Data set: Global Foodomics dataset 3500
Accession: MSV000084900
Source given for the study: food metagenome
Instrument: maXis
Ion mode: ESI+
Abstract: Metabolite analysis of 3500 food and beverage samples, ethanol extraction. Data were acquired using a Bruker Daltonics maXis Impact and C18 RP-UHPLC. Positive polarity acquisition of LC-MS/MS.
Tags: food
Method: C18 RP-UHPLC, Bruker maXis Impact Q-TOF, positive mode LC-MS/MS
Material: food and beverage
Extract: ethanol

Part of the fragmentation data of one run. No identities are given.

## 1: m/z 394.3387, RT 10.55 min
{"moz": [265.2681, 264.2693, 250.2510, 185.0778, 184.0735, 124.9976, 86.0972],
 "relInt": [13, 54, 6, 5, 100, 10, 8]}

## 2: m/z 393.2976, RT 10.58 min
{"moz": [393.2979, 265.2688, 264.2682, 250.2544, 184.0731, 149.0231, 125.0002],
 "relInt": [7, 8, 57, 8, 100, 6, 23]}

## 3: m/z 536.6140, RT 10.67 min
{"moz": [536.6133, 299.3080, 283.2870, 282.2797, 281.2936, 195.0849],
 "relInt": [100, 13, 9, 34, 7, 5]}

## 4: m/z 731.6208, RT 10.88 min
{"moz": [731.6142, 591.5795, 559.4648, 537.4952, 489.3925, 481.4274, 475.3763, 467.4063, 461.3563, 454.3953, 453.3936, 439.3754, 339.2856, 184.0725, 123.1187],
 "relInt": [100, 4, 4, 5, 3, 3, 6, 4, 3, 4, 10, 5, 3, 9, 3]}

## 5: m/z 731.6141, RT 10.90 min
{"moz": [731.6158, 591.5749, 565.5264, 538.4933, 537.4919, 489.3906, 475.3747, 454.3943, 453.3969, 439.3698, 339.2919, 184.0742, 155.1426],
 "relInt": [100, 5, 2, 3, 5, 3, 6, 4, 8, 3, 3, 7, 5]}

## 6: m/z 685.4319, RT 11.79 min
{"moz": [685.4343],
 "relInt": [100]}

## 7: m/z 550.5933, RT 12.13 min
{"moz": [550.5942, 298.3488, 298.3048, 133.9751],
 "relInt": [100, 4, 4, 4]}

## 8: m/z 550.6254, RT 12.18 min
{"moz": [550.5928, 549.4865],
 "relInt": [100, 4]}

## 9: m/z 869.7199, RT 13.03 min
{"moz": [869.7205, 867.7103, 613.4785, 587.4655, 577.5214, 575.4951, 549.4857, 321.2269, 319.2262],
 "relInt": [100, 3, 8, 3, 7, 3, 7, 2, 8]}

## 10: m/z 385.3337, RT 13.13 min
{"moz": [383.3158, 265.2691, 264.2691, 250.2502, 236.2367, 185.0814, 184.0732, 125.0001, 86.0994],
 "relInt": [4, 8, 39, 6, 12, 7, 100, 15, 4]}

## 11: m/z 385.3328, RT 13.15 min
{"moz": [264.2690, 250.2504, 236.2389, 185.0798, 184.0731, 125.0008, 86.0976],
 "relInt": [44, 7, 15, 5, 100, 16, 9]}

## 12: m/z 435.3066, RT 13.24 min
{"moz": [415.2982, 413.8165, 413.3147, 404.8124, 404.3029, 309.1881, 274.0136, 272.0140, 265.2731, 264.2655, 260.0217, 258.0386, 256.0024, 214.9387, 185.0767, 184.0739, 104.1089, 86.0982],
 "relInt": [7, 7, 17, 7, 12, 7, 7, 7, 10, 34, 7, 8, 26, 9, 7, 100, 6, 8]}

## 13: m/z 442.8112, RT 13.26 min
{"moz": [430.8040, 430.3052, 421.7992, 421.2996, 412.7931, 412.2922, 293.1481, 274.0131, 264.2682, 258.0061, 256.0022, 255.0072, 237.9927, 214.9393, 185.0790, 184.0738, 124.9987, 102.0925],
 "relInt": [6, 10, 7, 9, 7, 9, 7, 8, 16, 5, 30, 7, 7, 7, 8, 100, 4, 4]}
